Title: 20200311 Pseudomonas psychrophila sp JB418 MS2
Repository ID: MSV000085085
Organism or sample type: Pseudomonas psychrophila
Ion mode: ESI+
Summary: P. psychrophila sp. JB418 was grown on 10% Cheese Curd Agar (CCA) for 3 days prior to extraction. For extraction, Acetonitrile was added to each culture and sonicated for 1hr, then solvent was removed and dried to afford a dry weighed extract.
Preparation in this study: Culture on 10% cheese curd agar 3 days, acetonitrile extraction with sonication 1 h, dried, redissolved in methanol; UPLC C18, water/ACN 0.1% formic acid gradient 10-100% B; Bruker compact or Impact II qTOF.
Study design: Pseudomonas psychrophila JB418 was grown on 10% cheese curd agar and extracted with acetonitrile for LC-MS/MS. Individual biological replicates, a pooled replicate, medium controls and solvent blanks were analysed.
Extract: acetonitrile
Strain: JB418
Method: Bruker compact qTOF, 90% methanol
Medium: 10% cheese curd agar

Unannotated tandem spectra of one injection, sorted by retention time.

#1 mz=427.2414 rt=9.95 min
"m/z","RelativeIntensity"
"315.1215","100"
"427.2448","92"
"167.1074","91"
"189.0165","81"
"301.1437","40"
"171.0102","17"
"316.1174","15"
"302.1419","11"
"168.1066","9"
"190.0186","8"

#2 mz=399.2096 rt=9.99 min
"m/z","RelativeIntensity"
"287.0895","100"
"158.9937","17"
"288.0848","15"
"263.8088","12"
"283.2759","12"
"285.3296","12"
"155.0907","12"
"144.9594","11"
"160.0090","11"
"219.2186","11"

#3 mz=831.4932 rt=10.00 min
"m/z","RelativeIntensity"
"427.2451","100"
"428.2477","34"
"167.1045","10"
"315.1157","8"
"429.2558","6"
"301.1414","4"
"446.2326","2"
"525.6642","2"
"189.0097","2"

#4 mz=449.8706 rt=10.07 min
"m/z","RelativeIntensity"
"309.2341","100"
"339.2107","26"
"308.7462","24"
"309.7347","23"
"325.2472","21"
"308.2410","15"
"309.7628","15"
"325.7560","10"
"200.0344","8"
"310.2382","7"

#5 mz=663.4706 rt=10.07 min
"m/z","RelativeIntensity"
"354.2086","100"
"382.2014","84"
"353.2127","36"
"336.1950","33"
"355.2068","28"
"184.0263","24"
"368.2199","22"
"335.1982","20"
"381.1982","19"
"383.2154","16"

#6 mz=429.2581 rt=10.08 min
"m/z","RelativeIntensity"
"189.0133","100"
"315.1200","84"
"311.2935","77"
"167.1022","63"
"429.2580","56"
"317.1287","45"
"427.2486","38"
"159.0007","32"
"301.1372","28"
"161.0592","27"

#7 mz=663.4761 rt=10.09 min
"m/z","RelativeIntensity"
"354.2068","100"
"353.2126","49"
"382.2101","45"
"336.1953","40"
"381.2116","32"
"383.1985","24"
"368.2346","18"
"335.1932","18"
"184.0278","17"
"174.0051","16"

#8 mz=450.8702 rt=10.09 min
"m/z","RelativeIntensity"
"449.2861","100"
"309.2395","78"
"161.0636","47"
"309.7388","38"
"237.0838","14"
"325.2511","14"
"328.0284","14"
"341.2037","14"
"277.9888","13"
"184.0384","13"

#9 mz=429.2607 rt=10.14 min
"m/z","RelativeIntensity"
"301.1389","100"
"317.1351","71"
"311.2899","58"
"315.1194","56"
"186.0266","41"
"167.1109","35"
"172.0101","33"
"189.0167","33"
"301.1871","27"
"427.2429","26"

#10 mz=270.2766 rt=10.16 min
"m/z","RelativeIntensity"
"270.2797","100"
"178.0738","25"
"158.1612","14"
"193.9472","11"
"228.2493","11"
"259.0100","9"
"187.0727","9"
"172.1708","8"
"242.0689","8"
"214.2238","8"

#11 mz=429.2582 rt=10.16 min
"m/z","RelativeIntensity"
"189.0128","100"
"311.2920","78"
"427.2592","52"
"317.1355","50"
"315.1151","34"
"184.0251","31"
"257.0854","29"
"312.2895","29"
"183.0195","28"
"301.1393","27"

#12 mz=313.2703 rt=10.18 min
"m/z","RelativeIntensity"
"270.2803","100"
"161.0987","41"
"271.2844","24"
"272.2809","8"
"162.1006","8"
"161.1317","4"
"151.1109","4"
"158.1553","3"
"182.0264","3"
"302.3126","3"

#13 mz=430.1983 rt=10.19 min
"m/z","RelativeIntensity"
"149.9814","100"
"145.9683","77"
"428.2373","62"
"168.1091","59"
"159.9833","50"
"171.9948","48"
"317.1306","44"
"361.2139","44"
"371.1769","44"
"146.9968","42"

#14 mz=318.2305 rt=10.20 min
"m/z","RelativeIntensity"
"316.2263","100"
"215.8764","65"
"193.1576","60"
"256.8932","51"
"260.8657","51"
"219.9837","50"
"268.0036","44"
"257.8870","42"
"187.9508","42"
"202.0696","42"

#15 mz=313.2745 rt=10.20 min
"m/z","RelativeIntensity"
"270.2783","100"
"161.0974","47"
"271.2916","32"
"162.1010","17"
"218.8707","13"
"146.0831","10"
"161.0665","9"
"214.8747","8"
"174.0221","7"
"200.8719","7"

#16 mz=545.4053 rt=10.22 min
"m/z","RelativeIntensity"
"545.4057","100"
"170.0192","8"
"301.1302","8"
"202.1570","7"
"401.7214","7"
"264.1960","6"
"342.4042","6"
"339.9662","6"
"231.0898","6"
"177.0366","6"

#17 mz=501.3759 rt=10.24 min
"m/z","RelativeIntensity"
"501.3768","100"
"271.7983","6"
"331.8909","5"
"241.0096","5"
"425.2190","5"
"165.0221","5"
"265.9670","5"
"431.2019","4"
"156.1633","4"
"289.0421","4"

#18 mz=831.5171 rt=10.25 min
"m/z","RelativeIntensity"
"427.2453","100"
"428.2475","24"
"301.1411","17"
"429.2523","5"

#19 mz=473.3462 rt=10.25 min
"m/z","RelativeIntensity"
"473.3419","100"
"172.1137","27"
"471.3257","7"
"471.3817","7"
"173.1170","4"
"175.1238","4"
"213.0302","3"
"184.0762","3"
"269.1489","3"
"360.0528","3"

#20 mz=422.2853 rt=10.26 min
"m/z","RelativeIntensity"
"149.0256","100"
"150.0298","22"
"170.0061","21"
"155.9873","17"
"224.0526","16"
"353.2180","16"
"189.0183","15"
"145.0166","15"
"159.9701","14"
"202.0664","14"

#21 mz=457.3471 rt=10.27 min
"m/z","RelativeIntensity"
"457.3517","100"
"440.2314","7"
"230.1754","6"
"245.8636","6"
"412.2437","6"
"254.2081","6"
"189.1071","5"
"307.0354","5"
"164.9851","5"
"283.2623","5"

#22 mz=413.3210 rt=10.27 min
"m/z","RelativeIntensity"
"372.1762","100"
"157.0184","48"
"188.0235","46"
"354.2171","45"
"396.4373","39"
"351.2077","39"
"171.9909","35"
"378.2249","35"
"290.8308","34"
"353.2148","34"

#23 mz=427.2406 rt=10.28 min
"m/z","RelativeIntensity"
"189.0176","100"
"301.1404","92"
"171.0058","20"
"302.1423","19"
"427.2443","16"
"315.1193","16"
"190.0196","7"
"167.1082","6"
"319.1469","4"
"316.1239","3"

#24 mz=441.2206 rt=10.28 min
"m/z","RelativeIntensity"
"329.1002","100"
"441.2245","85"
"181.0853","73"
"189.0183","25"
"149.0211","24"
"301.1374","23"
"163.0726","22"
"313.1432","19"
"330.1056","19"
"243.2131","18"

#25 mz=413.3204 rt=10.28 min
"m/z","RelativeIntensity"
"413.3231","100"
"372.1959","24"
"374.1794","15"
"371.1629","12"
"357.1735","11"
"396.4285","11"
"181.0021","9"
"184.0261","9"
"389.2238","9"
"276.9285","8"

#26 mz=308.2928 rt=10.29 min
"m/z","RelativeIntensity"
"161.0971","100"
"270.2892","19"
"146.0699","13"
"191.9838","11"
"202.8716","11"
"222.1150","10"
"184.0078","10"
"184.8850","10"
"187.0410","9"
"223.1288","9"

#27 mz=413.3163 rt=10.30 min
"m/z","RelativeIntensity"
"413.3215","100"
"396.4242","19"
"371.1788","12"
"379.4222","8"
"173.9979","8"
"367.4076","8"
"372.1925","8"
"353.2089","8"
"366.3953","8"
"258.9426","7"

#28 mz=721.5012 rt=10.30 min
"m/z","RelativeIntensity"
"721.5015","100"
"427.2517","29"
"318.2337","21"
"184.0749","16"
"428.2516","13"
"301.1415","10"
"243.8081","9"
"269.8738","9"
"543.2148","8"
"442.0174","8"

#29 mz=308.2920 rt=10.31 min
"m/z","RelativeIntensity"
"161.0970","100"
"270.2962","36"
"161.1254","34"
"204.0883","21"
"169.9871","20"
"186.0085","17"
"152.1688","17"
"184.8654","16"
"189.1576","15"
"204.8868","14"

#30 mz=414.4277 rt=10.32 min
"m/z","RelativeIntensity"
"396.4146","100"
"366.4051","32"
"378.4073","30"
"374.1668","27"
"367.4200","25"
"379.4170","25"
"372.1742","24"
"371.1893","24"
"398.4462","24"
"236.9324","20"
